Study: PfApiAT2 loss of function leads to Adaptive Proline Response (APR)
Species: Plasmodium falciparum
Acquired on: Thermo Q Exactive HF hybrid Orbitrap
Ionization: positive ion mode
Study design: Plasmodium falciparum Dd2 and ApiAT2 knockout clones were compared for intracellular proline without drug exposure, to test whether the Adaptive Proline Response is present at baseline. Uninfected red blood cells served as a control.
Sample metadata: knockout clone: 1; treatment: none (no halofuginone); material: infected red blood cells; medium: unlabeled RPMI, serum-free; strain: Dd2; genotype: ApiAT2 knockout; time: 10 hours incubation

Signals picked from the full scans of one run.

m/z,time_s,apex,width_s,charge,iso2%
464.735,462,5.6e5,5,-,-
192.910,462,4.0e5,9,-,-
130.050,463,2.4e6,2,-,-
526.757,463,1.6e6,5,-,-
380.774,463,1.5e6,5,-,-
528.755,463,6.9e5,5,-,-
382.772,463,5.2e5,4,-,-
298.811,463,4.9e5,5,-,-
610.717,463,4.8e5,5,-,-
548.697,463,4.1e5,3,-,-
418.730,463,3.4e5,4,-,-
632.657,463,2.8e5,4,-,-
442.795,463,1.5e6,6,1,38
294.843,463,9.0e5,4,-,-
628.689,463,4.8e5,3,-,-
102.055,463,4.7e5,2,-,-
372.116,463,3.5e5,4,-,-
694.678,463,3.3e5,3,-,-
252.045,463,2.7e6,6,1,10
374.808,463,1.7e6,4,-,-
112.896,463,7.0e5,6,-,-
210.882,463,5.7e5,4,-,-
126.921,463,5.1e5,6,-,-
794.614,463,3.2e5,4,-,-
712.650,463,3.0e5,4,-,-
612.715,463,2.9e5,3,-,-
696.677,463,2.7e5,4,-,-
626.691,464,6.5e5,4,1,-
376.806,464,5.9e5,4,-,-
710.652,464,5.4e5,3,-,-
462.765,464,3.3e5,3,-,-
546.727,464,4.1e5,4,-,-
681.733,464,3.3e5,3,-,-
429.850,464,1.2e6,3,1,33
597.773,464,1.2e6,3,1,43
513.812,464,1.1e6,3,1,37
581.799,464,4.6e5,4,1,35
497.838,464,4.6e5,4,-,-
446.936,464,3.1e5,3,-,-
484.893,464,3.0e5,2,-,-
245.954,465,2.0e6,4,1,17
207.998,465,1.6e6,4,1,7
413.876,465,5.0e5,4,1,36
397.860,465,5.0e5,3,-,-
331.913,465,4.1e5,4,-,-
329.915,465,1.6e6,4,-,-
562.326,465,3.5e5,3,-,-
131.053,465,2.7e5,3,-,-
102.055,465,1.3e6,4,-,-
84.044,465,1.0e6,4,1,-
435.816,465,2.9e5,3,-,-
195.977,466,2.2e6,4,1,13
538.246,466,3.0e5,4,-,-
180.003,467,3.5e5,4,-,-
120.066,467,1.3e6,4,1,-
104.107,467,9.3e5,3,-,-
253.094,467,7.8e5,3,1,-
291.050,467,4.3e5,2,-,-
504.285,467,9.7e5,4,1,-
72.081,468,3.3e5,2,-,-
466.329,468,6.1e5,4,1,-
181.961,469,1.4e6,4,1,15
123.055,469,1.1e6,1,-,-
106.050,469,9.1e5,4,-,-
106.951,469,3.1e5,10,-,-
186.213,469,2.8e5,6,-,-
158.922,470,8.4e5,12,-,-
165.988,470,4.6e5,4,-,-
144.982,470,9.8e5,8,-,-
150.112,471,1.2e6,4,1,-
235.092,471,6.5e5,3,-,-
188.068,471,5.1e5,4,1,-
104.107,471,7.3e5,1,-,-
146.980,471,4.7e5,8,-,-
214.100,471,3.1e5,15,-,-
164.128,471,9.4e5,5,-,-
104.107,472,1.1e6,4,-,-
212.842,472,7.7e5,4,-,-
196.868,472,8.8e5,4,-,-
293.053,472,4.7e5,4,1,11
158.912,472,3.0e5,4,-,-
510.392,472,7.6e5,3,1,6
548.348,472,7.5e5,4,1,8
174.886,472,5.5e5,4,-,-
186.230,472,3.3e5,15,-,-
760.583,472,7.8e5,1,1,-
798.539,472,3.7e5,1,1,-
175.108,473,3.7e6,3,1,-
102.128,473,2.2e6,4,-,-
335.313,473,1.5e6,35,-,-
72.081,473,1.1e6,3,1,-
534.296,473,8.0e5,4,1,10
124.087,473,6.7e5,12,1,-
180.894,473,5.9e5,4,-,-
496.339,473,5.8e5,4,1,-
165.113,473,5.0e5,17,-,-
246.170,473,5.0e5,5,1,-
251.019,473,4.3e5,3,-,-
107.070,473,3.5e5,11,-,-
197.090,473,3.2e5,3,1,-
219.097,473,3.2e5,7,-,-
235.045,473,3.0e5,3,-,-
242.925,473,3.7e5,8,-,-
180.904,473,8.4e5,10,-,-
285.334,473,3.0e5,17,-,-
200.085,474,6.2e5,4,-,-
222.046,474,5.4e5,3,1,-
184.090,474,1.8e6,4,1,4
186.213,474,4.0e5,6,-,-
142.948,475,7.4e5,5,-,-
131.162,475,3.9e5,14,-,-
546.332,475,1.0e6,4,1,6
386.026,475,9.5e5,6,1,9
508.376,475,8.0e5,4,1,-
118.086,475,5.1e5,12,-,-
518.300,475,4.6e5,5,1,-
480.344,475,4.1e5,5,1,-
294.037,475,5.9e5,4,1,10
188.228,475,4.1e5,16,-,-
201.087,475,5.4e5,5,-,-
90.977,475,4.1e5,13,-,-
408.007,475,3.7e5,5,1,-
214.098,475,2.7e5,11,-,-
75.100,476,8.3e5,15,-,-
191.066,476,3.2e5,5,-,-
90.055,476,2.2e6,2,-,-
90.091,476,3.9e5,7,-,-
186.213,476,3.7e5,12,-,-
102.128,476,2.0e6,4,-,-
370.051,476,1.0e6,6,-,-
165.966,476,8.4e5,3,-,-
142.948,476,7.9e5,6,-,-
149.993,477,4.4e5,4,-,-
114.092,477,3.6e5,17,-,-
534.332,477,4.8e5,4,1,-
455.249,477,2.7e5,5,-,-
84.911,477,6.3e5,2,-,-
134.019,477,4.3e5,3,-,-
164.930,477,3.2e5,9,-,-
186.215,478,3.3e5,7,-,-
214.081,478,3.2e5,9,-,-
90.091,478,7.5e5,2,-,-
84.911,478,5.3e5,2,-,-
83.060,478,4.4e5,6,-,-
520.316,479,1.9e6,3,1,7
504.342,479,5.5e5,3,1,-
205.082,479,4.2e5,4,-,-
347.093,479,3.9e5,4,-,-
482.360,479,1.5e6,4,1,5
352.054,479,8.1e5,4,1,-
368.028,479,7.8e5,4,1,-
179.048,479,7.7e5,4,1,-
233.035,479,2.7e5,2,-,-
346.046,479,3.1e6,4,1,9
214.079,479,3.5e5,13,-,-
390.010,479,3.1e5,4,-,-
90.091,480,1.3e6,2,1,-
327.129,480,7.2e5,4,1,-
195.080,480,2.8e5,4,-,-
236.071,480,3.5e5,16,-,-
147.076,480,3.0e5,5,-,-
575.098,480,4.7e5,4,-,-
475.203,480,4.1e5,5,1,-
384.394,480,3.3e5,4,-,-
466.329,480,3.0e5,4,-,-
332.068,480,2.9e5,3,-,-
90.091,480,1.7e6,2,1,-
300.047,480,5.9e5,4,-,-
120.102,480,5.2e5,4,-,-
591.072,480,2.8e5,3,-,-
130.086,481,2.7e6,1,-,-
568.171,481,4.2e5,4,-,-
72.081,481,3.9e5,6,-,-
323.009,481,3.7e5,3,-,-
99.090,481,2.9e5,2,-,-
553.116,481,6.9e5,3,-,-
300.150,481,2.9e5,4,-,-
239.147,482,3.5e5,1,-,-
396.137,482,3.0e5,3,-,-
374.155,482,2.4e6,4,-,-
537.142,482,2.2e6,6,1,18
414.234,482,3.8e5,3,-,-
777.236,482,3.7e5,4,-,-
543.150,482,2.9e5,3,-,-
546.190,482,1.2e6,4,1,-
86.060,482,4.6e5,3,-,-
312.195,482,3.8e5,5,-,-
217.107,482,3.3e5,13,-,-
263.083,483,3.8e6,6,1,-
284.163,483,1.6e6,7,-,-
370.163,483,1.4e6,3,-,-
263.092,483,7.4e5,5,-,-
242.113,483,3.7e5,2,-,-
791.213,483,3.1e5,5,-,-
612.253,483,1.2e6,3,1,-
375.158,483,5.2e5,3,-,-
177.087,483,5.0e5,4,-,-
239.529,483,4.9e5,5,-,-
586.168,483,4.1e5,3,-,-
281.055,483,3.8e5,7,-,-
